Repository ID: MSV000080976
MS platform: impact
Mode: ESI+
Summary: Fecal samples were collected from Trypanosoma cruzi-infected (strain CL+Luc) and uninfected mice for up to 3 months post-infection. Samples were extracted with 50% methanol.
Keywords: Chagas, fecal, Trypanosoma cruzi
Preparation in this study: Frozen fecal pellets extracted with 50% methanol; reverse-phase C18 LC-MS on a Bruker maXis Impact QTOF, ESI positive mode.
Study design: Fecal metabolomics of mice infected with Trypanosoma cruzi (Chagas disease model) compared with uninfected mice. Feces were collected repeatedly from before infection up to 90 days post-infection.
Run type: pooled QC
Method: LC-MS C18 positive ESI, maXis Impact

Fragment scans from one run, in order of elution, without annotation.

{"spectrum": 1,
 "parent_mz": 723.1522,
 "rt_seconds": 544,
 "peak_list": {"87.0492": 218, "108.0888": 199, "115.0793": 278, "117.0954": 401, "132.1049": 170, "133.0893": 201, "157.1274": 239, "175.1374": 490, "233.1776": 318, "663.4467": 321, "663.7811": 406, "720.9800": 168, "721.0876": 252, "721.4858": 999}}

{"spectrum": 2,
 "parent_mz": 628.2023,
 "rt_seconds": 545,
 "peak_list": {"223.0677": 558, "224.0676": 114, "225.0459": 285, "281.0529": 128, "285.0125": 450, "299.0642": 507, "300.0651": 124, "355.0722": 999, "356.0722": 355, "357.0702": 196, "359.0312": 262, "360.0307": 103, "371.1027": 194, "429.0907": 102}}

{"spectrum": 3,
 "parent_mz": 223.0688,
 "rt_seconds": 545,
 "peak_list": {"155.9820": 173, "169.0400": 108, "191.0069": 163, "207.0367": 476, "208.0359": 108, "209.0138": 999}}

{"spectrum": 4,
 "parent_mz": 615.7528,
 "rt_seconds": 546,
 "peak_list": {"87.0491": 459, "99.0850": 242, "117.0948": 409, "175.1351": 318, "223.0666": 409, "285.0117": 418, "286.0135": 260, "299.0659": 268, "355.0727": 729, "356.0723": 647, "357.0700": 999, "389.2529": 330, "393.2119": 288, "447.2888": 336}}

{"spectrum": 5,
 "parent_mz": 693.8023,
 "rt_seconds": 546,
 "peak_list": {"87.0481": 551, "99.0846": 602, "115.0790": 950, "117.0956": 999, "133.0895": 942, "157.1266": 551, "175.1390": 748, "389.2554": 530, "634.0963": 691, "634.4395": 651, "634.7714": 572, "691.0989": 533, "691.4406": 924, "692.0751": 588}}

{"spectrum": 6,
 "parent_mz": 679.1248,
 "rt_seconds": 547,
 "peak_list": {"87.0498": 524, "99.0854": 384, "117.0946": 999, "133.0905": 574, "157.1245": 437, "175.1369": 445, "363.1969": 267, "447.2895": 270, "669.4045": 238, "676.1014": 242, "676.1810": 272, "676.4277": 441, "677.0722": 263, "677.4412": 373}}

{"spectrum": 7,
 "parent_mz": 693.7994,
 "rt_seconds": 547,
 "peak_list": {"87.0486": 17, "99.0838": 19, "108.0910": 24, "115.0791": 17, "117.0963": 41, "133.0898": 36, "157.1253": 23, "175.1359": 55, "634.4319": 27, "639.4095": 26, "691.4492": 23, "691.7512": 24, "692.0873": 23, "693.7906": 999}}

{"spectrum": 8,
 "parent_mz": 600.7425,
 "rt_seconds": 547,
 "peak_list": {"87.0510": 877, "115.0804": 655, "117.0946": 909, "133.0902": 503, "175.1367": 999, "313.2005": 508, "331.2119": 515, "349.1862": 461, "389.2564": 634, "407.2314": 532, "447.2952": 640, "505.3383": 736, "523.3124": 565, "581.3484": 571}}

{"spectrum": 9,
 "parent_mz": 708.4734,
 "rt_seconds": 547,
 "peak_list": {"87.0496": 31, "89.0655": 37, "99.0851": 42, "117.0958": 65, "133.0913": 42, "157.1252": 44, "175.1387": 68, "233.1763": 50, "505.3332": 39, "706.4305": 88, "706.4712": 126, "706.7657": 100, "706.9695": 136, "708.4658": 999}}

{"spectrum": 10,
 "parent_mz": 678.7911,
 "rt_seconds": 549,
 "peak_list": {"99.0851": 578, "108.0906": 475, "115.0797": 361, "117.0956": 999, "133.0912": 543, "175.1374": 797, "349.1840": 302, "447.2928": 278, "505.3357": 276, "665.4097": 276, "675.9376": 280, "676.1928": 298, "676.4315": 627, "677.0933": 355}}

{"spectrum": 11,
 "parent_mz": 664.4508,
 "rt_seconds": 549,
 "peak_list": {"87.0494": 598, "89.0651": 447, "99.0863": 459, "117.0941": 819, "133.0883": 535, "144.0814": 437, "157.1255": 359, "175.1366": 999, "177.1169": 427, "389.2540": 369, "469.2708": 362, "609.4078": 494, "661.4127": 708, "662.4390": 415}}

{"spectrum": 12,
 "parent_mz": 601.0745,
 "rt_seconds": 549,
 "peak_list": {"59.0558": 260, "115.0801": 374, "117.0946": 999, "133.0884": 374, "157.1213": 289, "233.1752": 292, "331.2079": 339, "349.1880": 327, "389.2568": 441, "396.2423": 384, "447.2978": 593, "448.3011": 324, "512.3267": 311, "563.3743": 396}}

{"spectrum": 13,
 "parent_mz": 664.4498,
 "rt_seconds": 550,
 "peak_list": {"87.0490": 17, "117.0949": 53, "133.0897": 47, "157.1076": 21, "157.1273": 22, "175.1363": 31, "177.1172": 25, "233.1762": 20, "363.1964": 16, "447.2904": 22, "609.4204": 34, "661.4310": 42, "661.7526": 22, "664.4398": 999}}

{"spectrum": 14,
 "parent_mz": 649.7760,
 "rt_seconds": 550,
 "peak_list": {"117.0957": 999, "133.0893": 736, "157.1269": 477, "175.1352": 667, "177.1179": 362, "233.1783": 443, "389.2545": 387, "447.2990": 380, "505.3190": 435, "552.5361": 458, "595.3679": 339, "646.7391": 355, "647.0741": 343, "647.4120": 468}}

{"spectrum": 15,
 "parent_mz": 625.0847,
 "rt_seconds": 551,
 "peak_list": {"87.0475": 31, "117.0947": 41, "157.1256": 24, "175.1389": 34, "285.0159": 27, "355.0749": 45, "389.2574": 29, "393.9673": 26, "415.9793": 25, "477.9871": 35, "540.0049": 106, "558.0143": 30, "622.0289": 999, "623.0340": 202}}

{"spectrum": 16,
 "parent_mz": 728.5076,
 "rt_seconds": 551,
 "peak_list": {"108.0917": 16, "115.0798": 16, "117.0954": 44, "133.0899": 15, "157.1267": 19, "175.1364": 26, "233.1760": 15, "389.2526": 22, "447.2922": 26, "505.3330": 25, "563.3779": 23, "621.4217": 19, "679.4560": 16, "728.5002": 999}}

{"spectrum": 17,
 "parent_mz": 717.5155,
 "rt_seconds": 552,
 "peak_list": {"115.0795": 313, "117.0957": 851, "175.1360": 620, "186.1270": 315, "233.1785": 291, "331.2105": 292, "389.2538": 826, "447.2964": 999, "505.3365": 711, "563.3808": 739, "621.4190": 569, "664.1058": 311, "664.7775": 284, "679.4617": 441}}

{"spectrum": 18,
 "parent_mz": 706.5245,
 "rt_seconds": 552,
 "peak_list": {"87.0492": 172, "108.0895": 197, "115.0797": 139, "117.0956": 352, "157.1264": 178, "175.1361": 261, "649.4309": 209, "649.7684": 242, "650.1001": 172, "702.7883": 259, "703.1225": 999, "703.4559": 816, "703.7911": 419, "704.1321": 206}}

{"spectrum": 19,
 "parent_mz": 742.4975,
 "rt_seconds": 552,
 "peak_list": {"99.0849": 22, "115.0792": 29, "117.0964": 51, "133.0893": 21, "157.1251": 21, "175.1375": 36, "433.2793": 20, "447.2908": 25, "505.3323": 21, "621.4231": 21, "682.7914": 22, "688.1086": 25, "688.4483": 22, "742.4886": 999}}

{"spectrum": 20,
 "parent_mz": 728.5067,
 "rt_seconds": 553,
 "peak_list": {"99.0846": 24, "108.0897": 17, "117.0952": 37, "157.1274": 14, "175.1363": 25, "233.1775": 18, "389.2529": 17, "447.2932": 25, "505.3365": 21, "563.3740": 26, "621.4164": 14, "673.4429": 15, "726.7874": 13, "728.4988": 999}}

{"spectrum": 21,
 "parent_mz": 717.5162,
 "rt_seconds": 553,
 "peak_list": {"115.0787": 271, "117.0948": 810, "157.1076": 366, "157.1264": 346, "175.1376": 610, "233.1790": 298, "313.2038": 303, "389.2544": 902, "447.2943": 999, "505.3351": 659, "563.3760": 724, "621.4190": 568, "679.4609": 380, "713.8101": 270}}

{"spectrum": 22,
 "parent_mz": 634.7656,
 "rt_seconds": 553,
 "peak_list": {"108.0908": 241, "115.0803": 258, "117.0953": 628, "133.0901": 299, "157.1262": 213, "175.1366": 483, "177.1198": 212, "447.2964": 322, "567.3360": 254, "631.9103": 606, "632.1631": 792, "632.4080": 999, "632.6620": 461, "633.1533": 649}}

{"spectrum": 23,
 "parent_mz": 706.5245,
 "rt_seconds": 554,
 "peak_list": {"87.0492": 267, "99.0858": 319, "115.0792": 300, "117.0950": 724, "157.1265": 302, "175.1376": 483, "233.1769": 288, "649.4316": 340, "649.7635": 382, "650.0992": 281, "702.7867": 376, "703.1227": 999, "703.4569": 983, "703.7931": 416}}

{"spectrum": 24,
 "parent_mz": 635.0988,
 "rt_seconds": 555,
 "peak_list": {"87.0489": 478, "117.0957": 611, "133.0894": 417, "157.1262": 455, "175.1369": 793, "389.2526": 473, "447.2907": 663, "505.3374": 468, "509.2909": 345, "631.9122": 480, "632.1611": 999, "632.4109": 980, "632.6619": 684, "633.1472": 383}}

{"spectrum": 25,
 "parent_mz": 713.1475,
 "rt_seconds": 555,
 "peak_list": {"99.0848": 24, "115.0811": 21, "117.0963": 74, "133.0911": 35, "157.1264": 23, "175.1374": 51, "389.2509": 32, "447.2951": 45, "505.3354": 29, "563.3793": 39, "621.4157": 25, "659.0902": 25, "679.4594": 28, "713.1387": 999}}

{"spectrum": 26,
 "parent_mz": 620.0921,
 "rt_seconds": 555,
 "peak_list": {"99.0839": 377, "115.0795": 574, "117.0950": 822, "133.0883": 369, "175.1358": 445, "233.1791": 391, "389.2534": 424, "407.2253": 395, "477.9885": 563, "505.3383": 431, "523.3064": 370, "540.0078": 999, "558.0142": 379, "581.3560": 537}}

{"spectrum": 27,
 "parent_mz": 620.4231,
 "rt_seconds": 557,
 "peak_list": {"87.0497": 25, "115.0794": 23, "117.0952": 45, "157.1252": 21, "175.1364": 28, "233.1757": 23, "447.2937": 29, "455.9836": 17, "505.3358": 23, "540.0103": 61, "558.0168": 19, "563.3766": 20, "581.3532": 20, "620.4144": 999}}

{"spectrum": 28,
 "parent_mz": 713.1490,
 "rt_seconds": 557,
 "peak_list": {"99.0853": 28, "115.0803": 31, "117.0945": 44, "133.0908": 27, "157.1248": 25, "175.1360": 25, "505.3347": 25, "621.4161": 20, "658.7613": 20, "698.4650": 20, "710.1241": 22, "710.4572": 21, "711.4415": 18, "713.1387": 999}}

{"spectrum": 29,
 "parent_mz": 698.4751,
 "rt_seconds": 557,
 "peak_list": {"87.0489": 340, "89.0645": 343, "99.0873": 480, "117.0951": 717, "133.0906": 605, "157.1267": 370, "175.1366": 357, "695.4648": 393, "695.7205": 421, "695.7732": 329, "695.9664": 612, "696.2210": 999, "696.4726": 519, "696.7287": 485}}

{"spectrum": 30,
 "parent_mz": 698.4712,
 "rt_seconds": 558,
 "peak_list": {"87.0497": 19, "115.0787": 15, "117.0954": 27, "133.0909": 20, "175.1347": 24, "177.1162": 15, "644.0991": 17, "644.4186": 20, "695.4635": 19, "695.7177": 18, "695.9785": 25, "696.2198": 36, "696.4698": 53, "698.4644": 999}}

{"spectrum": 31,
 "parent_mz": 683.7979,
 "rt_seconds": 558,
 "peak_list": {"87.0492": 13, "115.0791": 15, "117.0957": 29, "133.0908": 19, "157.1238": 14, "175.1382": 31, "177.1157": 15, "629.0994": 14, "630.0878": 13, "667.4236": 13, "680.7591": 24, "681.0975": 19, "681.4393": 26, "683.7888": 999}}

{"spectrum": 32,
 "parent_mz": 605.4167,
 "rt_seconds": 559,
 "peak_list": {"87.0494": 364, "117.0952": 728, "133.0899": 444, "175.1358": 734, "363.2013": 464, "389.2556": 537, "421.2393": 407, "447.2971": 999, "479.2839": 439, "505.3340": 785, "537.3308": 407, "563.3743": 348, "595.3781": 596, "603.4147": 610}}

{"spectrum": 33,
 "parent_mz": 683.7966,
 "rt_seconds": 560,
 "peak_list": {"89.0652": 23, "99.0840": 21, "115.0796": 23, "117.0961": 45, "133.0906": 30, "157.1262": 15, "175.1351": 29, "233.1770": 15, "447.2977": 15, "629.1006": 18, "680.7612": 20, "681.0989": 26, "681.4439": 27, "683.7877": 999}}

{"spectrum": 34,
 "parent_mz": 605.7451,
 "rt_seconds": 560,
 "peak_list": {"99.0850": 14, "108.0909": 21, "115.0795": 14, "117.0952": 32, "133.0888": 18, "175.1367": 41, "313.1981": 14, "331.2087": 14, "389.2556": 17, "447.2943": 31, "505.3343": 35, "563.3840": 15, "603.4144": 24, "605.7375": 999}}

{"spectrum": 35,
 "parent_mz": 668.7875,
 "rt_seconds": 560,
 "peak_list": {"87.0498": 19, "89.0637": 27, "115.0802": 28, "117.0953": 48, "133.0886": 34, "157.1255": 27, "175.1367": 43, "177.1144": 20, "233.1796": 24, "447.2648": 20, "666.0897": 31, "666.4240": 55, "666.7624": 21, "668.7777": 999}}

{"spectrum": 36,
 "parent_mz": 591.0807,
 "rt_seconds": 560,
 "peak_list": {"87.0491": 516, "99.0846": 387, "117.0959": 999, "157.1278": 479, "175.1378": 753, "313.1978": 375, "319.1779": 364, "435.2597": 456, "447.2945": 612, "505.3365": 745, "587.8826": 529, "588.1313": 845, "588.3821": 474, "588.6366": 379}}

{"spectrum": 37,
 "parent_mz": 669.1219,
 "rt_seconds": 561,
 "peak_list": {"87.0482": 610, "89.0655": 536, "99.0846": 825, "108.0902": 487, "115.0804": 764, "117.0955": 838, "133.0908": 657, "157.1265": 645, "175.1364": 752, "177.1178": 602, "419.2620": 440, "447.2943": 471, "666.0899": 999, "666.4225": 574}}

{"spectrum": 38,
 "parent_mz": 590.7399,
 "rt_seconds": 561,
 "peak_list": {"108.0909": 541, "115.0800": 336, "117.0961": 999, "157.1256": 316, "175.1362": 480, "377.2168": 397, "389.2535": 686, "435.2544": 417, "447.3009": 474, "493.3006": 356, "563.3787": 395, "587.8843": 683, "588.1326": 663, "588.3845": 884}}

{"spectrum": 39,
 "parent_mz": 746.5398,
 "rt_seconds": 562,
 "peak_list": {"117.0951": 338, "157.1068": 130, "175.1374": 323, "233.1783": 142, "313.2008": 146, "331.2106": 149, "389.2538": 336, "447.2945": 400, "505.3349": 284, "563.3798": 239, "621.4183": 228, "679.4592": 171, "737.5088": 152, "744.8501": 999}}

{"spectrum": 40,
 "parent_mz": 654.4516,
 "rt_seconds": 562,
 "peak_list": {"87.0476": 366, "99.0856": 460, "115.0812": 449, "117.0951": 999, "133.0900": 676, "157.1256": 558, "175.1361": 527, "177.1171": 409, "371.2354": 324, "447.2956": 492, "563.3772": 328, "637.4146": 320, "651.4121": 644, "652.0864": 401}}

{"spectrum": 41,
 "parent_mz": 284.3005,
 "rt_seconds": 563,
 "peak_list": {"69.0768": 65, "70.0688": 43, "83.0911": 47, "84.0865": 119, "97.1049": 52, "266.2861": 130, "284.2967": 999}}

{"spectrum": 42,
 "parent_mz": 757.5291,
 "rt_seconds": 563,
 "peak_list": {"117.0955": 21, "157.1273": 11, "175.1366": 19, "233.1763": 13, "389.2525": 17, "447.2972": 17, "505.3344": 16, "563.3748": 18, "621.4178": 14, "679.4600": 12, "698.1252": 11, "698.4652": 20, "698.7946": 12, "757.5207": 999}}

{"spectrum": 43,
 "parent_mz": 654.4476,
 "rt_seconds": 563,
 "peak_list": {"87.0484": 556, "99.0856": 464, "115.0804": 480, "117.0952": 999, "133.0915": 670, "157.1265": 660, "175.1369": 675, "177.1165": 489, "313.2000": 472, "331.2142": 379, "349.1893": 533, "419.2632": 441, "505.3386": 385, "651.4218": 420}}

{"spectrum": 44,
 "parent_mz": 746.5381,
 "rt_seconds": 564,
 "peak_list": {"115.0798": 164, "117.0957": 440, "157.1068": 166, "157.1261": 154, "175.1365": 388, "331.2108": 179, "389.2538": 450, "447.2942": 528, "505.3343": 426, "563.3753": 360, "621.4225": 337, "679.4636": 321, "737.5044": 180, "744.8474": 999}}

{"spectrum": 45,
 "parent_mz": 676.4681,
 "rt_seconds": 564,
 "peak_list": {"117.0959": 854, "157.1258": 351, "175.1361": 557, "437.2358": 383, "447.2936": 408, "491.3021": 350, "654.1033": 660, "654.4299": 409, "654.7693": 381, "673.1002": 345, "673.4382": 999, "673.7740": 582, "674.1035": 727, "674.4419": 403}}

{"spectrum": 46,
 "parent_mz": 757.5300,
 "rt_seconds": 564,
 "peak_list": {"99.0849": 9, "115.0805": 10, "117.0953": 16, "133.0881": 8, "175.1372": 17, "389.2527": 16, "447.2910": 17, "505.3372": 17, "563.3784": 12, "621.4172": 12, "679.4625": 8, "698.4601": 11, "737.4990": 9, "757.5203": 999}}

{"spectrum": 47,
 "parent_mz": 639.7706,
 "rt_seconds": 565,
 "peak_list": {"87.0488": 550, "99.0854": 438, "108.0899": 460, "117.0960": 584, "133.0898": 348, "157.1243": 264, "175.1363": 675, "447.2912": 383, "636.4148": 314, "636.7479": 297, "637.0757": 291, "637.4305": 660, "637.6805": 999, "637.9332": 728}}

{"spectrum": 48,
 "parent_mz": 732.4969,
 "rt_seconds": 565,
 "peak_list": {"87.0492": 442, "99.0846": 422, "108.0907": 867, "115.0794": 612, "117.0955": 999, "133.0896": 507, "157.1260": 562, "175.1360": 762, "233.1783": 559, "282.2818": 412, "505.3318": 350, "554.5182": 618, "728.9996": 562, "729.4891": 408}}

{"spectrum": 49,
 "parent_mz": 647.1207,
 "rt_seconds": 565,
 "peak_list": {"89.0647": 210, "99.0855": 246, "117.0948": 399, "133.0902": 308, "175.1355": 384, "389.2503": 337, "447.2870": 477, "505.3381": 287, "563.3716": 211, "621.4141": 251, "644.0834": 863, "644.4187": 999, "644.7567": 828, "645.0901": 526}}

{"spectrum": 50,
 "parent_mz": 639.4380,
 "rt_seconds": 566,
 "peak_list": {"87.0497": 435, "115.0797": 457, "117.0946": 999, "133.0901": 448, "157.1257": 571, "175.1379": 707, "389.2519": 423, "465.2682": 346, "505.3318": 405, "635.9110": 621, "636.4200": 418, "637.4263": 573, "637.6835": 557, "637.9296": 479}}

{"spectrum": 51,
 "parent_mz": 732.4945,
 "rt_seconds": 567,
 "peak_list": {"87.0490": 29, "99.0827": 26, "108.0916": 50, "115.0796": 37, "117.0954": 68, "133.0900": 25, "157.1256": 21, "175.1364": 60, "233.1770": 37, "563.3771": 20, "678.1055": 33, "728.9889": 20, "729.4899": 30, "732.4854": 999}}

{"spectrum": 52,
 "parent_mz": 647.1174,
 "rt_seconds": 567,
 "peak_list": {"115.0792": 298, "117.0959": 656, "133.0887": 311, "157.1258": 288, "175.1357": 431, "389.2464": 388, "447.2928": 614, "505.3313": 439, "563.3762": 377, "621.4135": 390, "644.0870": 999, "644.4193": 896, "644.7515": 668, "645.0870": 406}}

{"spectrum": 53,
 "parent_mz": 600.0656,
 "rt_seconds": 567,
 "peak_list": {"89.0656": 38, "99.0865": 22, "117.0954": 57, "157.1297": 25, "175.1382": 28, "233.1767": 32, "331.2054": 22, "371.2437": 32, "389.2531": 34, "447.2985": 38, "477.2691": 19, "505.3407": 33, "563.3757": 26, "600.0576": 999}}

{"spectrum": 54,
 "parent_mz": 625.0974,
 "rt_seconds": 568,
 "peak_list": {"87.0487": 64, "99.0835": 47, "108.0901": 41, "117.0941": 83, "133.0889": 59, "175.1363": 43, "389.2515": 55, "447.2961": 46, "477.9932": 70, "505.3359": 41, "540.0079": 79, "621.4175": 42, "622.0298": 999, "623.0338": 186}}

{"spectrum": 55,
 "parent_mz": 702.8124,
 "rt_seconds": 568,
 "peak_list": {"87.0488": 585, "115.0801": 560, "117.0952": 964, "133.0903": 885, "175.1358": 999, "177.1161": 417, "184.0770": 924, "233.1766": 492, "421.2433": 424, "447.2909": 510, "648.4428": 421, "700.1100": 445, "700.4425": 609, "700.7833": 604}}

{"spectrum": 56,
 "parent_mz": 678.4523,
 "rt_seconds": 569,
 "peak_list": {"87.0505": 30, "99.0846": 30, "115.0791": 32, "117.0951": 114, "133.0888": 46, "175.1357": 54, "447.2880": 35, "518.3456": 30, "624.7501": 114, "625.0809": 107, "625.4213": 65, "654.1076": 63, "654.4318": 48, "678.4429": 999}}

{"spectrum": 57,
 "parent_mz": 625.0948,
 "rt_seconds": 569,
 "peak_list": {"87.0497": 58, "99.0859": 55, "108.0909": 61, "115.0792": 46, "117.0950": 92, "133.0897": 54, "175.1383": 79, "389.2548": 59, "447.2948": 81, "505.3382": 77, "540.0070": 114, "558.0200": 49, "622.0309": 999, "623.0320": 212}}

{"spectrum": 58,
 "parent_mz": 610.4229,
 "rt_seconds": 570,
 "peak_list": {"87.0496": 362, "99.0849": 411, "108.0901": 673, "115.0798": 399, "117.0951": 999, "133.0898": 437, "175.1371": 368, "233.1797": 467, "377.2170": 676, "389.2567": 441, "435.2590": 378, "447.2935": 576, "493.3057": 402, "563.3726": 383}}

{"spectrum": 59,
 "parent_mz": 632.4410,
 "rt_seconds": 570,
 "peak_list": {"99.0849": 388, "117.0958": 786, "175.1372": 839, "363.2028": 436, "389.2527": 712, "425.2599": 372, "447.2919": 574, "483.3026": 310, "505.3385": 477, "563.3815": 525, "629.4087": 999, "629.7449": 962, "630.0824": 525, "630.4080": 429}}

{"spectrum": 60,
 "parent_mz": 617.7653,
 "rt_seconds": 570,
 "peak_list": {"117.0953": 956, "175.1362": 586, "233.1775": 414, "319.1753": 367, "377.2196": 331, "389.2549": 726, "432.2702": 487, "447.2970": 619, "505.3338": 553, "540.0092": 403, "614.7344": 927, "615.0662": 990, "615.4039": 999, "615.7380": 355}}

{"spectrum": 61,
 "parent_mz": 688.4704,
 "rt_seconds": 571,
 "peak_list": {"87.0495": 364, "115.0801": 462, "117.0955": 932, "133.0885": 348, "157.1258": 340, "175.1362": 547, "177.1176": 379, "233.1759": 326, "389.2563": 330, "684.9591": 656, "685.2119": 759, "685.4645": 999, "685.7190": 335, "685.7711": 514}}

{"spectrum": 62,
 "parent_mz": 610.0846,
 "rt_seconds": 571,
 "peak_list": {"87.0485": 702, "108.0908": 644, "115.0791": 677, "117.0950": 955, "133.0893": 444, "157.1092": 459, "175.1366": 907, "377.2129": 484, "389.2489": 742, "435.2565": 833, "447.2989": 999, "493.3037": 409, "505.3325": 733, "551.3417": 423}}

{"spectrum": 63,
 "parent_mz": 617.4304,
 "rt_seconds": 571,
 "peak_list": {"117.0958": 810, "133.0908": 512, "175.1363": 572, "233.1751": 377, "374.2295": 367, "377.2170": 466, "389.2539": 846, "432.2740": 472, "447.2917": 564, "461.2906": 475, "505.3323": 331, "614.7358": 628, "615.0732": 999, "615.4034": 573}}

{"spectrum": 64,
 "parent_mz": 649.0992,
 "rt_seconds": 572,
 "peak_list": {"87.0498": 29, "117.0946": 68, "133.0891": 29, "157.1285": 35, "175.1373": 39, "313.2014": 30, "389.2523": 37, "447.2929": 31, "505.3404": 34, "563.3722": 34, "624.7524": 29, "629.4229": 27, "647.4393": 33, "649.0917": 999}}

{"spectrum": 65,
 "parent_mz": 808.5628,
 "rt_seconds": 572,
 "peak_list": {"99.0851": 12, "117.0952": 21, "157.1256": 11, "175.1373": 14, "389.2513": 15, "447.2959": 12, "621.4160": 13, "751.4950": 16, "751.8276": 15, "752.1564": 11, "805.1926": 38, "805.5225": 26, "805.8522": 14, "808.5543": 999}}

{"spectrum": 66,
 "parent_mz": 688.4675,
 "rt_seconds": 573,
 "peak_list": {"87.0494": 472, "89.0640": 466, "99.0843": 457, "115.0791": 522, "117.0950": 883, "157.1274": 472, "175.1381": 693, "233.1768": 477, "355.0703": 465, "359.0306": 450, "669.4060": 456, "685.2084": 933, "685.4624": 999, "685.7118": 492}}

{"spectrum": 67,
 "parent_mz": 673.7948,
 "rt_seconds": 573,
 "peak_list": {"87.0493": 351, "115.0788": 247, "117.0949": 494, "133.0906": 342, "157.1267": 208, "175.1365": 486, "233.1753": 329, "421.2424": 209, "447.2938": 205, "670.7632": 263, "671.0925": 204, "671.4304": 322, "671.9321": 768, "672.1852": 999}}

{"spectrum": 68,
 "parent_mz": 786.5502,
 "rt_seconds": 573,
 "peak_list": {"117.0959": 18, "157.1272": 13, "175.1359": 18, "186.1273": 11, "233.1781": 9, "389.2523": 14, "447.2928": 19, "505.3362": 18, "563.3748": 14, "621.4201": 16, "679.4646": 12, "732.1553": 11, "732.4890": 9, "786.5403": 999}}

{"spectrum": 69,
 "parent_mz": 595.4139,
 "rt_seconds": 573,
 "peak_list": {"108.0898": 473, "115.0805": 367, "117.0952": 721, "133.0891": 355, "142.9423": 999, "157.1249": 520, "175.1348": 520, "233.1796": 359, "313.2007": 413, "389.2516": 579, "391.2308": 352, "447.2925": 580, "505.3314": 495, "563.3787": 390}}

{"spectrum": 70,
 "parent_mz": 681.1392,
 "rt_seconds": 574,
 "peak_list": {"89.0655": 217, "117.0954": 569, "133.0901": 336, "175.1355": 403, "355.0714": 238, "505.3306": 211, "527.3336": 248, "625.0845": 221, "677.7424": 243, "678.1060": 935, "678.4437": 999, "678.7758": 779, "679.1069": 393, "679.4531": 377}}

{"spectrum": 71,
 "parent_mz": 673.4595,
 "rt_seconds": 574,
 "peak_list": {"87.0496": 408, "99.0846": 317, "108.0915": 304, "117.0948": 999, "133.0900": 714, "157.1276": 431, "175.1381": 558, "177.1167": 329, "233.1775": 456, "447.2946": 313, "563.3759": 292, "639.3963": 283, "671.0848": 295, "671.9370": 602}}

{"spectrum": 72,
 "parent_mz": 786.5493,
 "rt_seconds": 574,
 "peak_list": {"117.0950": 19, "157.1259": 7, "175.1366": 14, "233.1765": 11, "389.2513": 14, "447.2938": 11, "505.3356": 17, "563.3778": 14, "621.4171": 12, "679.4610": 13, "737.5003": 11, "766.1699": 9, "766.5118": 8, "786.5414": 999}}

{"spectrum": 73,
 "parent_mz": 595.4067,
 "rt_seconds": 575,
 "peak_list": {"87.0482": 18, "108.0896": 12, "115.0806": 15, "117.0948": 26, "142.9410": 26, "157.1277": 23, "175.1373": 18, "233.1764": 13, "389.2508": 13, "447.2951": 28, "505.3408": 23, "563.3769": 18, "592.3880": 13, "595.3993": 999}}

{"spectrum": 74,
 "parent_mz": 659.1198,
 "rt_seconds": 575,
 "peak_list": {"87.0492": 551, "108.0914": 401, "115.0790": 699, "117.0940": 999, "133.0903": 688, "157.1236": 619, "175.1359": 719, "331.2105": 448, "363.2002": 468, "447.2919": 538, "505.3334": 421, "563.3732": 432, "621.4189": 444, "656.4201": 441}}

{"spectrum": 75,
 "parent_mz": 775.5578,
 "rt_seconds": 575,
 "peak_list": {"115.0792": 393, "117.0955": 785, "157.1259": 337, "175.1364": 642, "186.1279": 470, "233.1788": 337, "389.2536": 815, "447.2948": 999, "505.3350": 966, "563.3773": 739, "564.3794": 357, "621.4186": 699, "679.4600": 693, "737.5015": 526}}

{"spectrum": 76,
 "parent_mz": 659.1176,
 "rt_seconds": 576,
 "peak_list": {"87.0490": 313, "99.0867": 408, "108.0903": 304, "115.0799": 443, "117.0940": 999, "133.0891": 532, "157.1271": 575, "175.1364": 577, "233.1777": 336, "349.1881": 377, "389.2556": 303, "447.2932": 472, "505.3362": 357, "639.4128": 278}}

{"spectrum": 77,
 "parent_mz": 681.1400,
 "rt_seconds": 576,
 "peak_list": {"117.0957": 683, "133.0911": 516, "175.1379": 600, "389.2519": 615, "393.2117": 451, "447.2932": 731, "505.3370": 521, "658.7734": 594, "659.1136": 800, "659.4445": 499, "678.1019": 715, "678.4380": 999, "678.7778": 635, "679.4478": 796}}

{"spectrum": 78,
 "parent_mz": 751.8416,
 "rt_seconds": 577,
 "peak_list": {"99.0850": 23, "115.0787": 24, "117.0956": 44, "133.0908": 16, "157.1260": 19, "175.1375": 40, "177.1172": 18, "389.2568": 17, "447.2881": 17, "563.3782": 20, "697.4526": 26, "697.7862": 22, "698.1183": 18, "751.8322": 999}}

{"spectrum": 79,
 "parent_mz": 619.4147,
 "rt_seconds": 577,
 "peak_list": {"87.0486": 66, "117.0949": 45, "133.0912": 27, "157.1268": 29, "175.1354": 75, "389.2520": 35, "447.2952": 59, "477.9894": 59, "505.3328": 43, "540.0059": 99, "558.0221": 39, "616.9058": 55, "617.4218": 31, "619.4059": 999}}

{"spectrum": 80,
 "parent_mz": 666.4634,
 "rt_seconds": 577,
 "peak_list": {"117.0957": 741, "157.1263": 462, "175.1368": 666, "331.2088": 358, "349.1854": 508, "389.2472": 521, "447.2885": 611, "505.3297": 779, "563.3721": 485, "621.4183": 498, "644.0997": 364, "663.4324": 999, "663.7686": 879, "664.0991": 405}}

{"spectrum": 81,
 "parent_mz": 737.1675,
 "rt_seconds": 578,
 "peak_list": {"87.0488": 19, "115.0798": 15, "117.0949": 37, "133.0908": 27, "144.0797": 12, "157.1255": 13, "175.1355": 25, "177.1157": 16, "496.3307": 17, "682.7827": 19, "683.1141": 21, "734.7986": 14, "735.4894": 17, "737.1565": 999}}

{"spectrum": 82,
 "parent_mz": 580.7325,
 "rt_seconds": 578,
 "peak_list": {"99.0819": 645, "108.0942": 571, "117.0966": 905, "137.1118": 497, "175.1335": 581, "184.8911": 419, "186.1283": 404, "313.1993": 630, "389.2499": 704, "447.2946": 650, "448.2968": 679, "482.3271": 389, "505.3395": 541, "563.3727": 999}}

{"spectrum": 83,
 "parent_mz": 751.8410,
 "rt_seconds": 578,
 "peak_list": {"108.0901": 31, "115.0796": 23, "117.0952": 54, "137.1113": 27, "157.1262": 25, "175.1362": 34, "233.1788": 35, "447.2906": 22, "505.3360": 30, "563.3786": 21, "621.4191": 23, "697.4621": 21, "697.7838": 32, "751.8318": 999}}

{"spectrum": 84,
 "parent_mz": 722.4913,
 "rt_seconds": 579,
 "peak_list": {"87.0490": 17, "89.0655": 14, "99.0847": 16, "117.0953": 19, "133.0905": 20, "157.1266": 12, "175.1365": 23, "177.1168": 13, "233.1770": 14, "667.4600": 15, "668.1011": 21, "668.4395": 13, "719.4623": 17, "722.4822": 999}}

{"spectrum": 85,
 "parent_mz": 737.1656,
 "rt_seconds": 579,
 "peak_list": {"99.0841": 21, "115.0802": 17, "117.0946": 41, "133.0894": 20, "144.0803": 12, "157.1239": 14, "175.1363": 18, "177.1163": 11, "682.7803": 25, "683.1146": 19, "683.4476": 13, "697.4481": 11, "735.4904": 21, "737.1564": 999}}

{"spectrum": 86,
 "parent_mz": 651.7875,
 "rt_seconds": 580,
 "peak_list": {"117.0948": 879, "133.0898": 607, "363.2008": 659, "389.2550": 656, "447.2947": 814, "454.2887": 696, "648.4381": 623, "648.6899": 999, "648.7540": 888, "648.9341": 706, "649.0925": 607, "649.4265": 828, "649.9204": 581, "650.1720": 770}}

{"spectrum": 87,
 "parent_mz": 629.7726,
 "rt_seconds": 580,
 "peak_list": {"87.0482": 146, "108.0912": 117, "115.0799": 122, "117.0957": 261, "175.1376": 164, "331.2124": 107, "377.2202": 108, "389.2511": 169, "435.2611": 109, "447.2958": 150, "493.2978": 106, "626.6759": 210, "627.9065": 602, "628.1605": 999}}

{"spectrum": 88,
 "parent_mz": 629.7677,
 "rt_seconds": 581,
 "peak_list": {"115.0797": 256, "117.0950": 471, "157.1267": 282, "175.1362": 328, "377.2145": 200, "389.2549": 364, "447.2964": 304, "493.3004": 221, "505.3391": 211, "563.3733": 245, "609.3826": 200, "626.6749": 273, "627.9091": 814, "628.1604": 999}}

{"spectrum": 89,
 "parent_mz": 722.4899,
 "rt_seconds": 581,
 "peak_list": {"87.0497": 12, "89.0641": 10, "99.0853": 16, "108.0925": 10, "115.0800": 12, "117.0944": 20, "133.0894": 11, "157.1260": 11, "175.1366": 11, "668.1104": 14, "668.4406": 17, "707.4680": 10, "719.4670": 13, "722.4811": 999}}

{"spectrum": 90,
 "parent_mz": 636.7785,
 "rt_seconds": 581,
 "peak_list": {"117.0957": 958, "133.0916": 575, "175.1365": 769, "377.2150": 550, "389.2530": 581, "403.2531": 538, "432.2724": 607, "438.2914": 561, "447.2908": 999, "461.2932": 619, "490.3151": 564, "505.3328": 758, "634.0803": 847, "634.4174": 804}}

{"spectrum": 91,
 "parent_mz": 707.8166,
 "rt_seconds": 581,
 "peak_list": {"89.0642": 474, "99.0845": 419, "108.0886": 329, "115.0814": 491, "117.0956": 999, "133.0901": 582, "157.1261": 479, "177.1147": 412, "233.1775": 453, "447.2947": 297, "505.3299": 328, "653.4337": 313, "667.4237": 301, "704.7974": 350}}
